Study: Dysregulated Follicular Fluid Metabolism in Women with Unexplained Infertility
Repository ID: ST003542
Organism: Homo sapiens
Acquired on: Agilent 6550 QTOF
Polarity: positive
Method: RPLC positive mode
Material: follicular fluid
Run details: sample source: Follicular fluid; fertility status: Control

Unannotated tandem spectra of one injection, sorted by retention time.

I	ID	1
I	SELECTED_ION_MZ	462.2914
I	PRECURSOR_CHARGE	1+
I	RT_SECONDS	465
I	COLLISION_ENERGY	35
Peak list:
102.9829: 24
107.0838: 178
108.0880: 16
111.0415: 31
119.0835: 1000
120.0872: 117
129.0525: 32
131.0145: 22
133.0628: 21
135.0786: 238
136.0819: 30
177.0554: 33
198.1250: 14
210.1236: 15
244.1292: 16
256.1293: 23
462.2943: 78

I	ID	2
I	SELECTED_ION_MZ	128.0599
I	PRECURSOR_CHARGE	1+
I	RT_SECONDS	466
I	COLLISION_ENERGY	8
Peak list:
102.0427: 47
111.9593: 11
115.0502: 35
128.0595: 1000

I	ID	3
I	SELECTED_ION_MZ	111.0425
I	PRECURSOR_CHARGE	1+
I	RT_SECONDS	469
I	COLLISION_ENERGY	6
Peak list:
110.9745: 9
111.0424: 1000
111.0789: 56

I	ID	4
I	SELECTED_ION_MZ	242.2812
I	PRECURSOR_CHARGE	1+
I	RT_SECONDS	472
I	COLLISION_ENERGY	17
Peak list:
113.1268: 16
127.0224: 15
129.1441: 20
130.1561: 107
142.9967: 44
169.0942: 16
183.1113: 7
242.2801: 1000

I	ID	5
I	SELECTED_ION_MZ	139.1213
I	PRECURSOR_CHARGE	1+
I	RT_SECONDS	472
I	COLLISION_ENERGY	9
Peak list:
100.9287: 15
109.0408: 28
115.0534: 23
121.0278: 26
139.1209: 1000

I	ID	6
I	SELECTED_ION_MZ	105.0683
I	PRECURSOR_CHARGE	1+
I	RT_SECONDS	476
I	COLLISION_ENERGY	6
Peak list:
103.0523: 122
105.0688: 1000

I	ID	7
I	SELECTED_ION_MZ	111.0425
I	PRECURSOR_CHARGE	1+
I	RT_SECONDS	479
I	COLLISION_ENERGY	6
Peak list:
110.0952: 11
111.0154: 12
111.0424: 1000
111.0802: 81

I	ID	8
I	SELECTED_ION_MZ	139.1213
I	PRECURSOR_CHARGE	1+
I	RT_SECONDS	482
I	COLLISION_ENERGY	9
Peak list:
109.0023: 25
139.1211: 1000

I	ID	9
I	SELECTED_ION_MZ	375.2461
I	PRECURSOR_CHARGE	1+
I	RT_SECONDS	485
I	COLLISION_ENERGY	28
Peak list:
105.0675: 40
109.0630: 1000
110.0663: 216
121.0623: 106
121.1008: 38
123.0768: 36
124.0802: 37
131.0844: 52
137.0939: 62
157.0959: 48
159.1137: 48
163.1055: 38
180.0861: 52
185.1306: 63
187.1454: 48
191.1398: 43
201.1584: 93
215.1731: 41
249.1043: 63
255.1669: 35
255.2044: 38
279.2068: 51
290.1448: 43
298.2176: 133
315.2274: 286
316.2302: 284
317.2384: 81
375.2443: 500

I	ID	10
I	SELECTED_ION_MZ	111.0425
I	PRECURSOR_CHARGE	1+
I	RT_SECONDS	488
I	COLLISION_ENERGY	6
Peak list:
110.0646: 23
110.1027: 23
111.0141: 16
111.0423: 1000
111.0776: 67

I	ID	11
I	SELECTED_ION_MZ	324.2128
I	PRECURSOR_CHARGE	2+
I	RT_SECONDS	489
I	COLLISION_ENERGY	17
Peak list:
109.1000: 268
113.0574: 138
119.0470: 277
120.0794: 88
121.0623: 114
121.0986: 143
124.1201: 98
125.0578: 250
127.0364: 121
135.1123: 132
137.0917: 84
143.1216: 131
148.8311: 79
149.0195: 1000
161.1291: 226
162.9998: 81
167.0839: 100
175.0336: 123
175.0698: 125
199.1470: 132
237.1062: 132
265.0942: 138
267.1666: 85
279.2032: 94
304.2258: 97
305.2028: 84
307.2394: 99
322.2400: 169

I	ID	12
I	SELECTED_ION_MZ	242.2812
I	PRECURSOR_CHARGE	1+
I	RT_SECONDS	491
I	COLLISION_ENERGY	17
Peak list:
102.0901: 9
121.1086: 54
127.0222: 21
128.1405: 19
130.1563: 109
131.1586: 55
132.0933: 7
143.0006: 5
143.0913: 23
145.0989: 16
157.0967: 21
199.1444: 23
201.0981: 18
225.1130: 9
242.2797: 1000

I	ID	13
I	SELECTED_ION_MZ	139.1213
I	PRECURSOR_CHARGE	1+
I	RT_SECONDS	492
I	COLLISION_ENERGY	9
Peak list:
109.0731: 21
121.0240: 28
139.1208: 1000

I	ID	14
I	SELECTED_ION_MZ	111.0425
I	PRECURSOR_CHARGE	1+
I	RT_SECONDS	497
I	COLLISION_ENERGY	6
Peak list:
111.0429: 1000
111.0783: 102

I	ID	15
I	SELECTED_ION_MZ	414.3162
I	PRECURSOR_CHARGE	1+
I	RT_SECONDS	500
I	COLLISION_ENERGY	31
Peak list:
105.0677: 31
107.0831: 59
109.0622: 234
109.0984: 67
114.0879: 29
119.0508: 33
119.0834: 1000
120.0528: 49
121.0632: 410
121.0979: 33
122.0676: 51
125.0922: 36
133.0638: 29
133.0829: 53
133.0997: 67
135.1137: 55
147.1140: 41
157.0980: 31
159.1145: 47
161.1288: 31
165.0887: 34
175.1081: 40
177.1243: 47
183.1169: 37
247.2035: 52
253.1909: 93
271.1471: 51
412.2791: 40

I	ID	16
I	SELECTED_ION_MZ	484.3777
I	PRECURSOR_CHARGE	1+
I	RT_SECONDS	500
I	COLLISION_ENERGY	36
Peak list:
102.0906: 34
104.1056: 809
105.1078: 21
109.0986: 16
123.1159: 10
124.9980: 201
133.0836: 28
163.0132: 14
166.0603: 48
184.0704: 1000
185.0731: 81
227.1971: 24
299.2512: 18
464.3057: 11

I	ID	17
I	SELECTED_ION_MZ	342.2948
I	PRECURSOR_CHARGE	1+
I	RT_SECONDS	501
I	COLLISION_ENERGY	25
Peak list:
102.0234: 467
102.0887: 575
106.0725: 541
109.0997: 609
111.1167: 693
121.0986: 766
123.1134: 634
128.1381: 432
131.0826: 492
135.0399: 637
135.0760: 453
135.1151: 631
156.0894: 450
166.1641: 762
173.0886: 666
173.1268: 656
175.0326: 677
185.2064: 445
205.1533: 476
224.8596: 655
225.1574: 704
226.1140: 482
240.2433: 578
240.2598: 1000
243.2867: 588
283.1837: 540
284.1049: 547
285.1176: 688

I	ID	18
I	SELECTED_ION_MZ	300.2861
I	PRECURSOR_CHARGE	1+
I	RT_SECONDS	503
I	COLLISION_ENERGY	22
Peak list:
106.0853: 23
128.1445: 44
131.1623: 15
133.0986: 35
135.0273: 26
135.1159: 21
150.0657: 18
165.9496: 27
166.1810: 46
184.1986: 10
188.1617: 1000
189.1649: 100
224.0718: 21
240.2600: 63
240.7672: 14
258.2750: 32
284.2804: 17
300.2847: 573

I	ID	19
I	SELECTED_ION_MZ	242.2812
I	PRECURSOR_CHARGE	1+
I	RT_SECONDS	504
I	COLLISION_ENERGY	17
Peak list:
105.0316: 16
105.0620: 44
119.8392: 13
124.1100: 22
124.9984: 17
126.0011: 17
127.1044: 36
130.1645: 63
131.1543: 11
133.0476: 21
143.0833: 10
148.9372: 12
158.1060: 19
181.0966: 20
183.1367: 27
211.0866: 17
226.2221: 5
228.0884: 16
230.1044: 9
242.2803: 1000

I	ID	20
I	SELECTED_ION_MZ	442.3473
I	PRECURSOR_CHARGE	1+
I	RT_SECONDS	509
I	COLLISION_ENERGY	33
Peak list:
104.1091: 85
109.0625: 519
121.0636: 1000
121.0972: 178
122.0661: 156
123.0810: 162
133.0838: 115
135.0833: 171
135.1112: 331
140.9921: 167
147.0760: 126
147.1124: 333
151.0957: 80
161.0941: 170
163.1065: 197
165.0891: 204
173.1266: 187
186.1318: 146
189.1611: 95
211.1474: 94
221.1308: 94
223.8272: 148
233.1876: 79
239.1703: 191
259.8221: 218
321.2959: 147
324.1093: 154
335.1700: 182

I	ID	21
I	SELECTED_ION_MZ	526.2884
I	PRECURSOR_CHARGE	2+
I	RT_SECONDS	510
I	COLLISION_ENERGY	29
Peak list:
103.0921: 156
104.1053: 908
105.0683: 435
105.1086: 139
107.0834: 182
113.1300: 107
120.9648: 410
129.0677: 124
131.0826: 310
131.5900: 99
133.0981: 161
135.0794: 117
135.1127: 127
140.1173: 100
145.0983: 200
157.0989: 100
164.0082: 164
181.0235: 166
184.0684: 242
185.0732: 225
192.9567: 101
203.1754: 102
216.0543: 177
227.1962: 1000
383.2496: 248
385.2679: 578
463.2117: 205
481.2256: 341

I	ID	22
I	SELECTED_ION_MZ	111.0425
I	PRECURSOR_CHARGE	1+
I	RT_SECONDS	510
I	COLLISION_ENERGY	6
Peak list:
111.0430: 1000
111.0798: 48
111.1207: 8

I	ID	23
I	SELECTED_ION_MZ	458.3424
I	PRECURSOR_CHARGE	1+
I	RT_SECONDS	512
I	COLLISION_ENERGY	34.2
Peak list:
103.0494: 29
107.0507: 56
108.0873: 31
119.0472: 57
119.0664: 30
121.0010: 47
121.0632: 1000
122.0492: 54
129.0672: 31
133.0838: 72
135.0772: 90
135.1124: 40
146.1035: 50
146.9845: 88
147.0778: 321
147.1123: 38
148.0800: 23
163.0139: 32
165.0897: 164
166.0942: 28
177.1257: 84
210.1163: 39
247.2011: 77
250.1736: 36
255.2059: 24
285.2138: 41
313.2018: 38
356.2989: 40

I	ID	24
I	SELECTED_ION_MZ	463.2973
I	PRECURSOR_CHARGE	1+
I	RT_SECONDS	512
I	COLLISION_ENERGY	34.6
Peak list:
107.0831: 25
111.0404: 66
112.0472: 96
119.0555: 42
119.0822: 86
120.0766: 36
120.0875: 33
127.0333: 24
136.0822: 46
137.0909: 17
141.0821: 22
142.0570: 27
145.1073: 13
156.0713: 85
163.0139: 35
186.0883: 58
187.0702: 19
187.0975: 15
187.1261: 21
199.0884: 62
200.0891: 34
215.0847: 22
226.2509: 14
299.1597: 17
337.1623: 65
377.1894: 132
378.1855: 30
463.2966: 1000

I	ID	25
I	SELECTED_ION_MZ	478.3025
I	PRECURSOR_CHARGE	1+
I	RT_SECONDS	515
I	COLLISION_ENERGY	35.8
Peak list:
104.1038: 150
105.0641: 167
109.0990: 98
110.1025: 94
120.9627: 120
121.0623: 62
123.1147: 86
124.9975: 813
133.0983: 140
136.1180: 152
162.9820: 53
163.0117: 1000
164.0155: 125
166.1179: 103
173.0174: 92
175.1608: 122
181.0236: 365
199.1071: 62
201.1623: 55
263.2250: 97
269.1854: 134
283.2599: 62
306.2758: 51
313.2641: 164
337.2670: 222
338.2731: 86
404.9421: 55
419.2658: 72

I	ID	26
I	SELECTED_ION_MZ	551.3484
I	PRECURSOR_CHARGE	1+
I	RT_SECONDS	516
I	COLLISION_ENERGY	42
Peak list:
104.1059: 154
105.0652: 29
106.9462: 33
107.0834: 31
109.1015: 24
111.0402: 62
119.0464: 35
124.9990: 59
127.0329: 35
133.0841: 25
136.9283: 31
142.0564: 53
155.0679: 21
162.9419: 32
168.0765: 22
184.0730: 39
185.0739: 31
186.0795: 53
187.0857: 33
193.0823: 25
199.0908: 37
240.0954: 38
248.0176: 22
287.1398: 46
425.2057: 36
465.2376: 66
479.2608: 22
551.3459: 1000

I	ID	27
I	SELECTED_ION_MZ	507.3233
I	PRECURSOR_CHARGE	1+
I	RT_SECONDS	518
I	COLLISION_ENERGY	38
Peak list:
104.1060: 201
108.0481: 19
111.0412: 31
112.0479: 83
113.0532: 20
131.0467: 19
133.0833: 22
136.0490: 18
140.0761: 28
142.0573: 147
155.0424: 23
155.0641: 26
156.0718: 56
166.0590: 46
171.0592: 63
181.0293: 32
184.0695: 101
187.0832: 26
214.1131: 25
243.1127: 23
358.2738: 18
381.1800: 69
382.1861: 17
407.2008: 19
421.2153: 132
422.2083: 18
435.2310: 18
507.3238: 1000

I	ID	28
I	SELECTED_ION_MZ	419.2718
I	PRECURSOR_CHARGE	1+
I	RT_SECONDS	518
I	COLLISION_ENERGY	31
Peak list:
104.1021: 51
105.0466: 71
109.0998: 37
110.1025: 43
112.0479: 38
141.0849: 37
142.0578: 23
155.0670: 31
162.9516: 18
167.1461: 55
171.0602: 39
190.1251: 30
192.9544: 54
200.0965: 52
225.1574: 65
226.2352: 13
234.1822: 44
240.2757: 22
270.2487: 75
293.1281: 66
333.1780: 22
339.2252: 31
419.2700: 1000

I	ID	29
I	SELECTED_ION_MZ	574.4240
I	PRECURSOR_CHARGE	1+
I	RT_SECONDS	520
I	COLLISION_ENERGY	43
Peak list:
104.1051: 754
105.0663: 201
107.0481: 290
111.0382: 578
112.0772: 761
116.0308: 150
117.0191: 234
117.0835: 64
121.0600: 756
126.0001: 186
131.0825: 435
133.0838: 288
135.0420: 90
147.0785: 1000
149.1286: 198
150.0984: 207
160.1179: 135
165.0902: 496
167.1248: 279
177.1116: 162
184.0659: 161
195.0299: 211
201.0553: 32
228.1986: 322
271.1938: 284
289.2273: 308
305.0995: 338
574.4322: 205

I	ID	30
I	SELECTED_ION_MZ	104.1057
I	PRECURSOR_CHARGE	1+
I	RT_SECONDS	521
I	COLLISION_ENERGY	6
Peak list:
103.0600: 111
103.0706: 44
104.1051: 1000
104.2525: 18
